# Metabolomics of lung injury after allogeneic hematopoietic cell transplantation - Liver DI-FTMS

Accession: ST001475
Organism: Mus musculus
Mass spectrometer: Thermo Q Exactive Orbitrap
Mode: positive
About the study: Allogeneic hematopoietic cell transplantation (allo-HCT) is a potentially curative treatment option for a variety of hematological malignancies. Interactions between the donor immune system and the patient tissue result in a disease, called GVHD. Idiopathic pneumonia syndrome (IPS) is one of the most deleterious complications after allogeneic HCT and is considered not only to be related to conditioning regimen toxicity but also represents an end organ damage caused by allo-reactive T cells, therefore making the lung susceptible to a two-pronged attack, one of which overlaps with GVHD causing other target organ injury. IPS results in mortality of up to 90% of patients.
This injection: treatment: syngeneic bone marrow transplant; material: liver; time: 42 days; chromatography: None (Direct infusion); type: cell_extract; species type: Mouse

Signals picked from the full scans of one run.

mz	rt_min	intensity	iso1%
931.836	5.35	6.0e5	-
761.580	5.44	1.3e7	-
785.580	5.44	1.3e7	-
834.600	5.44	7.7e6	-
871.758	5.44	2.5e6	-
800.647	5.44	1.6e6	-
850.785	5.44	1.6e6	-
900.881	5.44	1.6e6	-
799.644	5.44	1.5e6	-
905.594	5.44	6.7e5	-
786.505	5.44	5.9e5	-
902.888	5.53	1.2e6	-
772.585	5.53	6.1e5	-
880.806	5.62	1.3e7	-
884.828	5.62	9.7e6	-
911.847	5.62	3.5e6	-
820.634	5.62	2.1e6	-
822.641	5.62	1.6e6	-
850.785	5.62	1.5e6	-
946.785	5.62	1.1e6	-
846.641	5.62	6.5e5	-
675.678	5.62	6.4e5	-
846.755	5.71	2.0e6	-
792.553	5.71	1.0e6	-
790.538	5.71	7.8e5	-
788.672	5.71	6.1e5	-
910.843	5.80	3.5e6	-
773.570	5.80	5.6e5	-
820.634	5.89	2.0e6	-
922.884	5.89	1.2e6	-
834.600	5.98	7.3e6	-
864.825	5.98	2.3e6	86
842.627	5.98	1.6e6	-
816.703	5.98	6.9e5	-
870.853	5.98	5.8e5	-
845.742	6.07	6.7e5	-
871.758	6.16	2.9e6	-
799.644	6.16	1.4e6	-
868.739	6.16	7.0e5	-
807.573	6.25	1.4e7	-
761.580	6.25	1.3e7	-
884.827	6.25	9.3e6	-
892.855	6.25	6.8e6	-
819.631	6.25	2.9e6	-
824.648	6.25	1.6e6	-
900.882	6.25	1.5e6	-
797.637	6.25	1.5e6	-
922.884	6.25	1.1e6	-
854.569	6.25	6.8e5	-
429.373	6.25	6.7e5	-
919.758	6.25	6.5e5	-
933.822	6.25	6.3e5	-
796.643	6.25	5.3e5	-
849.772	6.34	2.1e6	-
681.651	6.61	5.6e5	-
901.885	6.70	1.6e6	-
520.340	6.70	5.7e5	-
784.585	6.79	9.9e6	-
834.600	6.79	7.0e6	-
790.538	6.79	8.9e5	-
786.600	6.88	1.6e7	-
885.831	6.88	9.7e6	-
884.827	6.88	9.5e6	-
900.881	6.88	1.6e6	-
946.785	6.88	1.3e6	-
792.553	6.88	9.8e5	-
790.623	6.88	6.7e5	-
846.641	6.88	6.6e5	-
790.537	6.97	7.5e5	-
800.647	7.15	1.6e6	-
864.828	7.23	1.8e6	-
850.785	7.23	1.7e6	-
770.560	7.23	1.3e6	-
951.811	7.23	9.6e5	-
816.703	7.23	5.4e5	-
865.828	7.32	1.7e6	-
928.811	7.32	1.1e6	-
791.541	7.32	6.7e5	-
871.849	7.32	5.6e5	-
885.830	7.41	8.6e6	-
432.280	7.41	8.8e5	-
929.834	7.41	7.1e5	-
805.665	7.41	6.3e5	-
931.842	7.41	5.7e5	-
842.627	7.68	1.4e6	-
901.884	7.77	1.4e6	-
173.449	7.86	9.5e5	-
807.573	8.04	1.3e7	-
797.637	8.04	1.7e6	-
850.655	8.04	6.0e5	-
681.651	8.13	5.6e5	-
786.601	8.22	1.6e7	-
834.601	8.22	7.6e6	-
910.843	8.22	3.5e6	-
917.867	8.22	2.4e6	-
946.785	8.22	1.2e6	-
790.538	8.22	8.9e5	-
773.571	8.22	6.9e5	-
742.536	8.22	6.1e5	-
933.842	8.22	5.9e5	-
846.755	8.31	2.1e6	-
936.833	8.31	6.1e5	-
921.773	8.40	2.2e6	-
864.827	8.40	1.9e6	-
770.560	8.40	1.5e6	-
799.644	8.40	1.4e6	-
809.569	8.40	7.0e5	-
868.739	8.40	6.9e5	-
906.902	8.40	6.5e5	-
934.824	8.40	5.6e5	-
785.580	8.58	1.3e7	-
761.580	8.58	1.3e7	-
880.806	8.58	1.2e7	-
892.855	8.58	6.1e6	-
820.639	8.58	2.0e6	83
834.572	8.58	6.7e5	-
879.741	8.58	5.5e5	-
953.818	8.67	6.7e5	-
788.672	8.67	5.4e5	-
871.758	8.76	2.3e6	-
951.808	8.76	8.8e5	-
786.600	8.85	1.6e7	-
800.648	8.85	1.6e6	-
824.648	8.85	1.4e6	-
935.827	8.94	6.0e5	-
634.541	9.03	5.3e5	-
849.773	9.12	2.1e6	-
901.884	9.12	1.2e6	-
792.553	9.12	9.6e5	-
743.533	9.12	5.2e5	-
786.600	9.21	1.6e7	-
921.773	9.21	1.9e6	-
865.830	9.21	1.8e6	-
790.538	9.30	8.9e5	-
946.785	9.56	1.1e6	-
788.672	9.56	6.1e5	-
520.340	9.56	6.1e5	-
871.758	9.65	2.6e6	-
868.739	9.65	6.3e5	-
834.601	9.74	7.7e6	-
849.773	9.74	2.1e6	-
805.665	9.74	6.9e5	-
415.212	9.74	5.7e5	-
816.703	9.74	5.4e5	-
880.807	9.83	1.3e7	-
946.785	9.83	1.2e6	-
869.373	9.83	7.1e5	-
871.847	9.83	6.8e5	-
849.651	9.83	6.3e5	-
675.678	9.92	6.4e5	-
704.578	9.92	5.9e5	-
